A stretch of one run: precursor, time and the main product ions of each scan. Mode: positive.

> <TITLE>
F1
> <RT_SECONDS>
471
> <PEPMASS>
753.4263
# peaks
685.4355   100
686.4372   38
647.4115   26
94.0659   25
711.3867   23
712.3820   21
750.4611   14
687.4406   13
703.4193   13
713.2269   12
150.0931   11
576.2598   11
544.2141   11
575.5863   11
710.3856   10
750.9587   10
175.1329   10
233.1546   10
$$$$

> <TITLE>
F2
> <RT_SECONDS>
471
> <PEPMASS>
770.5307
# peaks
108.0812   100
439.2040   22
685.4261   21
495.2542   17
109.0788   15
461.7010   14
686.4335   12
94.0635   12
441.2574   11
730.4724   11
108.0282   11
220.1779   11
442.7318   11
100.9831   10
491.3287   10
384.1595   10
79.9149   10
386.8559   10
$$$$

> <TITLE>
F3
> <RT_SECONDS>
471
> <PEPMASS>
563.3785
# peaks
563.3743   100
414.1690   23
534.9351   19
445.2061   18
209.1155   17
347.2101   16
511.3193   15
158.9646   15
462.2743   15
503.2413   15
561.3792   15
149.1387   12
548.3450   12
199.0901   12
311.3135   12
369.1992   12
251.0454   11
308.9301   11
$$$$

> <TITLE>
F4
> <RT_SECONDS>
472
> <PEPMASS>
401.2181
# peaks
191.1392   100
222.0182   97
271.1096   71
147.1258   62
264.0338   58
117.0703   55
194.0238   53
263.0576   51
253.7748   50
352.6741   49
184.1142   48
241.9930   48
198.1368   45
266.0229   45
292.0778   45
146.1090   44
262.0452   44
278.0753   44
$$$$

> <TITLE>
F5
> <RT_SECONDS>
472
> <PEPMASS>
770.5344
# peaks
108.0800   100
685.4368   49
109.0754   37
686.4377   24
728.3801   19
666.3013   15
705.9594   15
551.3320   14
533.3538   14
94.0193   13
137.1028   13
767.3625   13
72.0700   13
438.7893   12
362.9329   12
497.2682   12
736.9325   11
117.0909   11
$$$$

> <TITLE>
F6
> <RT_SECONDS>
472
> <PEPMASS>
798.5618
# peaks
136.1117   100
137.1093   59
685.4370   25
495.2599   23
134.0966   23
466.3065   23
552.3336   15
796.5302   15
664.4616   14
758.0018   13
136.0231   13
138.1138   13
543.0272   12
795.5414   12
795.4921   12
139.0791   12
132.1026   11
548.1503   11
$$$$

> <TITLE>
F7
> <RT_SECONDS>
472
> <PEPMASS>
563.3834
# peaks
563.3831   100
374.2499   28
560.3865   28
561.4880   24
411.2644   23
385.2455   21
423.8294   21
172.9303   19
353.6790   19
289.1394   18
107.9622   17
241.9218   17
143.0172   15
233.1034   15
311.3071   15
224.8723   15
407.2361   15
523.5078   14
$$$$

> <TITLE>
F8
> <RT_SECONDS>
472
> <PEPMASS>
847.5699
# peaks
185.1073   100
186.1214   94
685.4403   92
187.0966   42
686.4216   38
664.3298   34
58.0799   32
685.3084   32
607.4034   30
186.2294   30
379.7375   30
722.3923   30
188.1037   28
190.1585   27
439.1968   26
845.5957   26
371.1683   26
422.2328   26
$$$$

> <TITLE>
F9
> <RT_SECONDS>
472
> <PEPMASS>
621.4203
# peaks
621.4196   100
177.1037   26
619.8958   24
211.1210   23
619.4016   23
343.6965   23
454.2905   23
455.1223   22
340.3579   21
371.2335   21
444.4388   21
538.4128   20
155.0668   19
421.2560   19
523.2938   19
615.4834   19
533.3906   18
309.2631   17
$$$$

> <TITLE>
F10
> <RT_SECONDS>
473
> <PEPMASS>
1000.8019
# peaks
607.3867   100
608.3970   80
495.2664   79
551.3257   68
337.1038   58
338.2555   51
496.2652   49
685.4378   47
663.4604   47
664.4530   34
291.8941   33
338.1050   31
342.2582   31
231.1566   30
225.8913   28
497.2650   28
414.7938   28
73.8739   27
$$$$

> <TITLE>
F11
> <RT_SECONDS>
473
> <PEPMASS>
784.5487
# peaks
122.0963   100
124.0872   21
123.0948   14
495.2646   11
551.3265   8
439.2014   7
107.0716   6
496.2696   6
607.3867   5
552.3202   4
307.1038   4
608.3865   3
383.1393   3
685.4357   3
440.2080   3
$$$$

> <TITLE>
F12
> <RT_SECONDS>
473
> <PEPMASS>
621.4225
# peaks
621.4188   100
619.4061   43
619.4472   32
219.1106   24
617.8609   24
339.8624   24
101.0593   22
619.1182   22
494.3034   22
578.4657   22
174.0760   21
275.1954   21
240.9539   20
361.2011   20
146.0897   19
496.3366   19
552.6237   19
218.0777   18
$$$$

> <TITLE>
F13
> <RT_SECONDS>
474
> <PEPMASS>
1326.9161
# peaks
663.4522   100
551.3339   63
495.2658   57
607.3909   55
664.4551   40
608.3947   31
552.3320   29
496.2690   28
665.4645   15
609.4008   11
497.2816   11
553.3370   8
307.1073   8
686.4371   7
687.4568   7
443.3863   6
440.1918   6
442.2178   6
$$$$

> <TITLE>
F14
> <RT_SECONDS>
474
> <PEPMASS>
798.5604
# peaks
136.1116   100
137.1063   54
439.2009   18
553.3585   18
685.4337   17
479.3376   17
134.0935   17
134.1291   16
265.9567   16
467.7691   14
552.2448   14
648.4286   14
96.9482   13
138.0202   12
138.1038   12
136.0700   12
470.2778   12
107.0707   11
$$$$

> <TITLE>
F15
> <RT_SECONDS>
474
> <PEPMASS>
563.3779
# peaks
563.3738   100
561.3886   37
235.1927   27
561.4285   24
108.0801   22
125.9591   19
453.5527   18
272.9351   17
384.2578   17
406.1083   16
337.6937   14
383.9185   14
523.3958   14
524.3461   14
317.1284   13
481.2569   13
543.2638   13
549.2507   13
$$$$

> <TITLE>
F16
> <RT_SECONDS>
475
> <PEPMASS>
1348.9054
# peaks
685.4352   100
686.4376   54
687.4437   15
688.4492   5
$$$$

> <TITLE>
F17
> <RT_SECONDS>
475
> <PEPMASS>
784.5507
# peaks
122.0960   100
124.0861   13
123.0956   12
495.2604   11
551.3248   10
439.1973   9
607.3866   7
663.4541   4
107.0726   4
496.2694   4
552.3298   4
685.4314   3
440.2092   3
$$$$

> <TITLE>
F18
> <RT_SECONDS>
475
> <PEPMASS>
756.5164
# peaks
685.4399   100
94.0633   91
686.4337   41
756.5118   30
687.4321   27
732.4700   25
591.3992   23
691.4121   19
382.4102   18
383.9999   18
752.4109   18
207.1459   17
607.3893   17
691.9251   16
386.2458   16
704.3360   16
551.3344   16
647.4251   16
$$$$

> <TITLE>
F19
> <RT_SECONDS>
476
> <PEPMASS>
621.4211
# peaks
621.4136   100
619.3983   41
618.3979   17
575.8494   14
619.0678   13
242.9473   13
320.1515   13
78.9394   12
583.4158   12
216.9209   12
241.9525   12
619.4764   12
579.3461   11
221.9804   11
349.1863   11
606.5973   11
503.3891   10
566.5640   10
$$$$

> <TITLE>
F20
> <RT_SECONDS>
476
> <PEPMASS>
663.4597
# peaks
439.2015   100
495.2637   88
383.1397   75
327.0776   39
551.3264   34
440.2057   28
496.2676   27
384.1425   20
552.3304   16
607.3921   12
251.0450   11
328.0804   9
147.1157   6
608.3906   6
497.2696   6
441.2061   5
307.1074   5
363.1703   3
$$$$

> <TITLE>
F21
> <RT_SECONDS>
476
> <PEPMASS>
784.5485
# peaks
122.0961   100
124.0862   17
123.0944   12
495.2691   11
107.0724   7
607.3814   6
551.3279   4
552.3198   4
663.4604   4
685.4352   3
125.0892   3
452.2839   3
496.2662   3
$$$$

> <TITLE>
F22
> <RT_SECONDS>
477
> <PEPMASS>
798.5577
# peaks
136.1117   100
137.1065   31
796.5424   19
134.1073   16
576.3508   14
428.1709   14
685.4227   14
64.0043   13
638.0943   13
565.7540   13
134.0985   12
123.0849   12
541.7933   12
141.1380   12
466.8260   12
495.2539   12
54.9971   12
137.0720   12
$$$$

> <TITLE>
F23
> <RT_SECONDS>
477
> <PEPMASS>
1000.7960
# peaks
495.2654   100
551.3254   93
607.3888   91
663.4451   79
338.3436   79
552.3383   54
341.2543   42
496.2658   42
664.4559   38
336.1761   31
608.3913   30
439.2024   26
686.4371   26
674.7711   24
337.1164   22
338.2786   22
129.9845   22
685.4273   21
$$$$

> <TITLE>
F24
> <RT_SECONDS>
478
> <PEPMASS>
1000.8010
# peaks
338.3408   100
495.2608   69
663.4501   59
551.3222   49
607.3917   41
339.3454   33
256.2616   33
439.1856   21
496.2644   21
341.2682   18
439.2280   17
497.2692   17
265.9591   17
609.3973   16
552.3242   16
553.3405   16
342.2762   15
440.2032   13
$$$$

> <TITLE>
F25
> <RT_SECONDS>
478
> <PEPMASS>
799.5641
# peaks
136.1106   100
137.1069   36
121.0835   17
138.1064   16
685.4310   15
495.2518   14
552.3375   13
138.0905   12
607.3932   10
139.0975   9
795.5384   9
796.5537   9
383.1806   9
621.4561   8
76.9135   8
609.4329   7
123.0737   7
252.8744   7
$$$$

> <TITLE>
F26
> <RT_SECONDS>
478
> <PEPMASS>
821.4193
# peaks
685.4298   100
158.0961   78
161.1073   45
686.4397   43
687.4175   33
162.1286   23
704.4564   21
51.0740   15
159.1034   14
147.1095   14
735.9797   14
158.1513   14
582.3576   13
195.9681   13
313.1631   13
371.2516   13
155.1660   13
160.1139   13
$$$$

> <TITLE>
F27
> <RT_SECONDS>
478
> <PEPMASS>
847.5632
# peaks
685.4376   100
185.1068   68
190.1569   33
607.3757   33
687.4354   25
87.9988   24
142.0710   24
186.1217   24
180.0968   23
247.1249   23
607.5084   22
845.3386   22
154.0766   21
116.0664   21
187.1281   20
513.6754   19
686.4323   19
735.2942   19
$$$$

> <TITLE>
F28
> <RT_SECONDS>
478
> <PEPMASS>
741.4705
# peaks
685.4283   100
495.2635   56
551.3239   44
439.2029   42
686.4383   40
607.3888   37
738.5062   30
496.2715   27
552.3322   24
372.0842   22
498.2792   20
551.9064   20
737.5153   20
440.2123   19
737.4673   19
663.6488   18
533.0031   18
547.5851   18
$$$$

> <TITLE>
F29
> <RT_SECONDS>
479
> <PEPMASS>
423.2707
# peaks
353.2284   100
352.6794   85
403.2031   84
363.2075   79
296.1560   67
379.2113   67
381.2191   66
279.1124   64
365.1837   64
295.1440   64
271.1046   63
278.0769   61
311.1763   58
309.1560   56
291.0769   55
310.1687   53
306.1410   52
238.1346   51
$$$$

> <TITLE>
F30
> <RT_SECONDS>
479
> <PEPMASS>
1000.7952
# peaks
551.3331   100
495.2646   96
338.3396   94
663.4521   73
607.3917   69
496.2787   41
608.4008   39
341.2585   36
664.4609   35
339.3433   31
340.2524   29
552.3422   28
339.2404   25
685.4319   23
998.1818   23
342.2365   21
257.2697   20
334.1948   20
$$$$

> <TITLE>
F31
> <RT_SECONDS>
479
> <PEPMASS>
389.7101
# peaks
149.0207   100
197.1181   18
173.0479   18
150.0312   17
167.0295   17
307.0825   16
46.9927   15
305.0559   15
121.0312   14
204.0494   14
102.8962   14
346.6507   14
343.1649   13
147.1186   12
305.0281   11
329.1058   10
319.2405   5
300.1602   4
$$$$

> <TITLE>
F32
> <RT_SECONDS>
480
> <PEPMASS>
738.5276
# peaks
495.2644   100
551.3273   56
738.5192   55
607.4067   51
439.2022   45
440.2008   43
496.2747   43
685.4328   38
663.4482   36
735.9810   24
486.8789   23
668.3395   23
401.2570   22
638.2906   22
383.1310   21
411.2427   20
735.5383   20
351.2535   19
$$$$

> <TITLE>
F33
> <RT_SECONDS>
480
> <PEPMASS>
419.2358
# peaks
337.1920   100
147.1152   95
391.2256   94
352.6746   88
365.1897   84
390.2303   82
281.1294   81
311.1733   79
395.2752   79
352.6999   67
199.1155   65
309.1834   65
381.2255   64
266.0277   63
333.1681   62
259.0619   61
345.1595   60
139.9936   59
$$$$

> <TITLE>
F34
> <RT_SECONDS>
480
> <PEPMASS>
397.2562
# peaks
339.1783   100
155.0862   85
355.2084   84
382.2190   70
351.1760   66
381.2206   59
147.0775   55
199.1149   52
366.1970   49
295.1415   45
297.1584   44
171.1100   43
283.1197   43
143.0813   43
337.1890   43
270.1424   39
297.1161   39
338.1552   39
$$$$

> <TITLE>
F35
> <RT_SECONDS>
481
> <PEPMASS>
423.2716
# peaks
353.1735   100
352.6788   93
381.2195   90
281.1319   83
307.1422   81
353.6760   78
296.1550   65
295.1487   64
337.1918   63
379.2014   59
297.1587   56
353.2183   54
262.0456   54
403.1925   54
344.6641   51
253.1063   50
280.1241   49
390.2230   48
$$$$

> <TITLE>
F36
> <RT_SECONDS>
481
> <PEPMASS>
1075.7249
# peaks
685.4345   100
686.4402   60
413.2679   42
414.2644   21
687.4385   13
415.2771   9
301.1374   9
688.4395   5
397.2505   4
355.1916   4
411.2996   3
686.5904   3
243.9353   3
$$$$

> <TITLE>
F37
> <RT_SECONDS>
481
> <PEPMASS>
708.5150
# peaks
495.2643   100
439.2007   62
551.3262   56
607.3911   43
496.2712   42
552.3307   33
608.3899   32
608.3993   32
497.2730   26
664.4846   26
687.4763   25
440.1928   22
663.4474   22
662.4568   21
664.4292   20
496.3279   19
662.9487   19
383.1363   18
$$$$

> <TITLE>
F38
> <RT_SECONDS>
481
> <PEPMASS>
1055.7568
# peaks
685.4335   100
393.2964   82
686.4349   48
149.0235   42
394.2920   23
687.4435   16
495.2622   13
439.2119   10
397.2985   9
607.3802   9
167.0341   8
551.3292   8
861.7568   7
395.1577   7
113.1308   7
279.1553   7
526.8834   7
395.3023   6
$$$$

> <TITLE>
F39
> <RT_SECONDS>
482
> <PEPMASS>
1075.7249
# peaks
685.4337   100
686.4365   39
413.2630   34
414.2692   15
687.4431   7
301.1425   6
412.3188   5
411.3003   5
419.2297   5
409.2547   5
688.4557   5
703.4450   4
684.3705   4
156.9536   4
685.8585   4
83.9047   3
171.0122   3
295.9716   3
$$$$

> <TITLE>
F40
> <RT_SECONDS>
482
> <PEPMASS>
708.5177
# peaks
495.2645   100
439.2040   80
496.2559   45
607.3840   45
383.1424   33
552.3251   32
551.3265   31
687.4671   27
608.3918   25
553.3348   25
440.2022   20
375.4096   20
409.0453   20
647.4193   19
670.4528   19
692.4064   18
476.1658   17
268.8858   16
$$$$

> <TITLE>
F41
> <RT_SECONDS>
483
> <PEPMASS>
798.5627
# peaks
136.1108   100
495.2685   17
551.3422   16
134.0760   16
134.0954   14
137.1097   14
138.0936   13
101.1152   12
383.1381   11
796.8300   11
795.5160   11
449.2855   11
796.5226   11
496.2712   10
322.7067   10
607.3764   10
138.1164   9
686.4476   9
$$$$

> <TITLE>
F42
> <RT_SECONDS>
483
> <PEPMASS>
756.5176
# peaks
685.4365   100
686.4358   78
94.0654   61
687.4427   31
647.4117   28
417.0708   16
721.4747   15
685.6170   15
756.5063   14
389.2639   14
438.7963   14
495.2579   13
713.4141   13
93.0587   13
95.0681   13
691.9936   12
148.9373   12
608.2655   12
$$$$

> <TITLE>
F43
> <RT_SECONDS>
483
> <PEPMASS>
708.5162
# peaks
495.2589   100
551.3249   65
607.3876   60
663.4568   38
439.1993   37
496.2667   31
608.3679   31
552.3369   30
383.1423   28
706.4686   24
666.3295   22
691.4073   22
608.3753   20
553.3401   20
687.4604   19
689.9479   18
705.4853   17
705.8004   17
$$$$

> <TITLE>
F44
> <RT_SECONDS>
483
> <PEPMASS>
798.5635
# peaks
136.1108   100
137.1083   28
134.1166   14
134.0969   10
795.5273   9
607.3925   8
439.1960   8
796.5467   7
138.0931   7
608.3893   7
466.3278   7
117.9700   6
134.0771   6
795.5687   6
133.0713   6
429.2635   6
411.2740   6
467.9797   6
$$$$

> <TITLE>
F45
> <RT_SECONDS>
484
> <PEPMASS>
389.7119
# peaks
149.0265   100
110.1028   29
238.1658   25
343.1505   24
132.0853   22
150.0273   21
342.0158   20
387.2218   20
184.1033   17
228.1704   17
333.1988   16
293.1364   14
320.1838   14
$$$$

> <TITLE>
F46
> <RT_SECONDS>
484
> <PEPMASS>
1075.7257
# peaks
685.4306   100
686.4345   55
413.2647   31
412.3118   23
411.3088   16
414.2674   15
687.4445   13
411.3456   13
417.2497   11
152.1166   11
213.1037   11
295.8895   9
301.1527   9
409.2047   9
168.0653   9
334.2972   9
280.0869   9
714.8608   9
$$$$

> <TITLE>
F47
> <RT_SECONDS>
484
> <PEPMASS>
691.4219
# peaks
688.4411   100
687.4392   96
689.4548   42
663.4479   16
439.2091   13
621.4327   12
327.0727   11
433.9566   11
620.9069   11
133.0753   10
399.2305   9
607.3871   9
685.8813   9
689.2685   9
623.4438   9
688.3439   9
227.2093   9
273.0993   9
$$$$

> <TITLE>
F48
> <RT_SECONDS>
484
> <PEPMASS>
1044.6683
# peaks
691.4189   100
692.4144   87
691.9112   79
692.9092   33
693.4063   26
647.4211   24
693.9229   22
648.4268   18
383.2769   15
699.4198   13
700.9152   12
719.3811   12
663.4479   12
495.2657   11
650.2891   11
706.3485   11
386.2982   11
694.4078   11
$$$$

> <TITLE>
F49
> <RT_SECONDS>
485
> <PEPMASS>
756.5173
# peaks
685.4387   100
686.4337   92
94.0641   45
95.0665   31
687.4434   17
551.3423   17
424.7723   17
425.2975   17
753.7389   16
278.0721   15
653.9646   15
93.0549   14
698.2858   14
298.9204   14
97.0736   14
607.3820   14
75.0245   13
249.0724   13
$$$$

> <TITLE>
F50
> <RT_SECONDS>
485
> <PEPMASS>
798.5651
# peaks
136.1119   100
137.1077   49
466.3143   29
133.0750   21
607.3990   20
134.0952   16
495.2686   16
685.4337   15
466.8313   14
795.5490   14
663.4640   12
135.0960   12
409.7583   10
121.0838   10
773.8268   10
796.5301   10
136.0197   10
737.5863   9
$$$$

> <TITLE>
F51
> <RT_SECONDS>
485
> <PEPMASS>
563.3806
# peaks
563.3799   100
561.3760   45
561.8795   21
303.1369   20
187.0914   17
228.0773   16
410.3468   16
435.2639   15
110.0694   15
117.0875   15
347.1663   14
411.2948   14
147.1163   13
346.2842   13
560.5168   13
192.1839   12
506.4397   12
532.2649   12
$$$$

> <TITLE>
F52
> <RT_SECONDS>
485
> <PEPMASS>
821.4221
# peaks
685.4353   100
686.4370   85
158.0950   61
161.1071   49
162.1284   28
687.4396   22
159.0971   19
158.0578   13
488.2986   13
608.7371   13
163.1209   12
488.3325   12
142.0690   12
155.0842   12
488.8373   12
512.9913   12
688.4573   12
489.3134   11
$$$$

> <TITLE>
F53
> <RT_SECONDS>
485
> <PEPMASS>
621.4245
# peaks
621.4189   100
166.9088   15
478.1355   14
618.4322   14
342.2221   13
612.3764   13
614.3777   13
340.3505   13
619.4725   13
123.1160   12
225.1590   12
619.4124   12
409.1341   11
589.2189   11
389.2326   11
413.3115   11
586.8588   11
619.4037   11
$$$$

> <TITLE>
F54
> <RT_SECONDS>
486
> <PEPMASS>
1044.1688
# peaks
692.4147   100
691.4119   87
691.9122   62
692.9147   43
693.9138   22
693.4229   20
647.4212   15
665.4330   12
383.2825   12
591.3582   11
753.3729   11
662.4379   11
665.3381   10
384.2638   10
380.3112   10
666.3144   10
385.2494   9
648.4254   9
$$$$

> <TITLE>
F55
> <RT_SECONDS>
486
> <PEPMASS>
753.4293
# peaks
685.4335   100
686.4385   42
94.0651   16
647.4254   14
691.3954   14
662.4526   13
687.4332   13
692.9163   12
663.4342   10
704.3621   10
554.8849   9
165.1697   8
423.1733   8
648.4194   8
691.9385   8
696.4398   7
708.2870   7
95.0641   7
$$$$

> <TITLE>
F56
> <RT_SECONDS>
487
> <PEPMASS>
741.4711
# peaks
495.2611   100
439.2057   63
685.4283   57
496.2686   46
608.3907   43
607.3895   43
551.3342   40
739.6028   37
552.3259   32
440.2003   32
738.5104   32
727.4418   30
686.4211   29
712.4460   26
708.2181   23
676.4523   22
737.5527   22
609.3649   21
$$$$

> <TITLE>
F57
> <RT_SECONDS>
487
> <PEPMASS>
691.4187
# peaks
688.4431   100
687.4309   52
689.4522   20
439.2086   12
607.4109   11
551.3289   10
375.7756   10
444.8452   10
156.0770   10
158.9697   9
148.1245   9
552.5338   8
496.2810   8
577.3450   8
665.4146   8
384.1479   7
623.6071   7
255.1575   7
$$$$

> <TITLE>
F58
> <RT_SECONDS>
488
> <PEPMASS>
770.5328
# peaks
108.0800   100
109.0772   32
685.4369   23
728.3641   17
686.4333   15
600.0408   11
495.2624   11
607.3911   9
439.1974   9
552.3262   8
546.0031   8
551.3318   8
69.0754   8
105.8956   8
705.1702   8
663.4665   7
687.4332   7
366.0965   7
$$$$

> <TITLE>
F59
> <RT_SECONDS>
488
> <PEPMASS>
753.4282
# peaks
685.4352   100
686.4299   53
687.4400   21
94.0641   18
693.4173   15
647.4135   14
691.9045   13
685.5112   11
720.3641   11
495.2794   10
693.9068   9
709.3772   9
608.2449   9
722.9338   9
730.4561   9
750.9933   9
422.2810   9
721.3934   8
$$$$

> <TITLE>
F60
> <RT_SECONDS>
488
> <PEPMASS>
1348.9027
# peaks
685.4338   100
686.4348   38
687.4332   14
647.4150   6
691.4172   6
691.9042   4
688.4259   3
692.4146   3
$$$$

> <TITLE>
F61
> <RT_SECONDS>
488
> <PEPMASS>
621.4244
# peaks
621.4167   100
619.4176   40
619.3884   30
335.1812   17
352.2200   13
271.1421   12
533.3343   12
179.1061   12
618.4681   12
485.2943   11
497.9420   10
579.3082   9
592.4301   9
617.4489   9
191.1034   9
389.2161   9
393.1527   9
545.9286   9
$$$$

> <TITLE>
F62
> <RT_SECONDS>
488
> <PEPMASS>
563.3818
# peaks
561.3729   100
563.3740   89
108.0964   35
404.6767   29
193.1559   28
560.3818   27
512.6252   26
309.3254   24
547.3200   23
170.0992   22
233.1819   21
493.2231   21
151.1409   20
296.0773   20
371.8810   20
377.7225   20
561.8311   18
213.1120   18
$$$$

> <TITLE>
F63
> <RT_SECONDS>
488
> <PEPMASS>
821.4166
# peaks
685.4308   100
686.4351   52
158.0921   49
162.1288   36
161.1024   32
687.4361   24
164.1506   17
118.0714   17
159.0935   15
157.0842   12
89.0532   12
686.3723   11
156.1366   10
236.8832   9
819.5383   9
162.0687   9
155.1632   9
467.3032   9
$$$$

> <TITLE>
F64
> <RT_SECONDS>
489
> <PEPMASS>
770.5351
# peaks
108.0802   100
439.2037   23
109.0788   22
685.4343   20
686.4377   18
727.3891   13
552.3300   11
110.0786   10
113.0755   9
396.2014   8
607.3889   8
608.4239   8
438.2867   8
61.0037   8
440.2644   7
432.2701   7
440.7824   7
345.2140   7
$$$$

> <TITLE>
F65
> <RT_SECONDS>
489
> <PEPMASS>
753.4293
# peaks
685.4347   100
686.4379   53
94.0657   21
422.7966   18
691.4067   17
687.4470   16
750.4821   15
692.4036   14
495.2784   14
711.3387   13
720.3762   13
193.0813   12
648.4161   11
750.8511   11
667.4747   10
750.1462   10
431.7530   10
503.8442   10
$$$$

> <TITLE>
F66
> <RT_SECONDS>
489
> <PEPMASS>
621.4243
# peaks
621.4160   100
121.0705   20
391.1820   18
233.2184   18
618.4583   17
619.4219   17
311.2959   16
270.9979   16
240.9472   15
413.2540   15
552.4167   15
411.2698   15
561.3831   14
490.3013   14
325.6878   13
583.4104   13
213.2050   13
393.1567   13
$$$$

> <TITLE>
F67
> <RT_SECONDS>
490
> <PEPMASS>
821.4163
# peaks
685.4320   100
161.1051   57
158.0955   54
162.1279   52
686.4414   36
159.0952   27
164.1447   23
495.2606   22
157.0797   19
569.8657   14
787.0420   14
409.2500   13
687.4328   13
163.1248   13
164.1047   12
642.1981   12
454.9601   11
162.1031   11
$$$$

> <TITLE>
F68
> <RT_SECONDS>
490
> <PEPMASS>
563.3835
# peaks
563.3765   100
561.3716   27
184.8843   17
321.1492   13
517.9838   13
393.1961   11
305.7095   11
552.2108   10
560.3649   10
412.4088   10
147.0026   9
311.3240   9
505.3375   9
365.2402   9
557.7766   9
302.9146   9
509.9205   9
350.7386   8
$$$$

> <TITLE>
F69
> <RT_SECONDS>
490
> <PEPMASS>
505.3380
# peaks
503.3286   100
277.9488   56
115.0182   53
199.1519   44
396.0468   41
464.1848   40
408.2400   39
285.1994   38
503.3708   38
111.1115   36
288.1717   34
502.3884   32
338.3809   31
447.2958   31
447.1400   29
503.2681   27
421.2429   26
282.2090   25
$$$$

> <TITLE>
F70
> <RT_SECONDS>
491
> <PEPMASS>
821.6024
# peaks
685.4304   100
821.5944   71
161.1058   62
158.0943   50
162.1306   48
686.4284   40
819.5456   31
158.1463   22
164.1247   16
702.9365   16
81.9165   15
507.3351   14
121.8712   14
817.5062   14
787.5560   13
164.1413   13
267.2008   13
495.3252   13
$$$$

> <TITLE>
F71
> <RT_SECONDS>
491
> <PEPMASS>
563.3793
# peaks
563.3737   100
561.3968   50
561.3635   25
310.3345   24
273.1750   19
193.1615   18
491.3112   18
552.7584   18
559.2961   18
245.1049   17
172.0778   17
247.1658   17
273.2635   17
237.1591   16
560.3745   16
281.3070   16
296.9720   15
556.6961   15
$$$$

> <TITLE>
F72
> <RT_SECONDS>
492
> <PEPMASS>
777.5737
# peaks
777.5690   100
439.1943   23
495.2642   20
608.3983   18
114.0913   14
551.3208   11
552.2715   11
697.4588   10
117.0894   10
508.0120   10
621.4167   10
485.5749   10
544.3486   10
657.3931   10
577.3208   9
431.2485   9
186.1312   9
399.1821   9
$$$$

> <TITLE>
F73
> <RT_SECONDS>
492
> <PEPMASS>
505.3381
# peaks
310.1942   100
363.0827   98
121.0135   96
427.2568   96
215.0515   92
322.2486   87
367.0872   87
153.0506   81
264.9669   81
503.3844   79
139.0554   77
273.1975   77
231.1016   74
184.8896   72
242.1102   70
354.1950   70
502.3842   70
266.8364   66
$$$$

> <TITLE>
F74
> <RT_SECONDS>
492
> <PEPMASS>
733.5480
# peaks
733.5420   100
647.4150   14
688.4316   12
689.4377   12
649.4430   8
720.3855   7
251.0516   7
695.7935   7
495.1610   6
603.4193   6
457.2809   6
476.4995   5
693.8785   5
731.7906   5
690.4592   5
633.8926   5
691.3951   5
302.1529   5
$$$$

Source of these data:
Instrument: maXis
Extract: methanol
Run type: standard
Dose: 10 µM
Project: NIH Pharmacologically Active Library
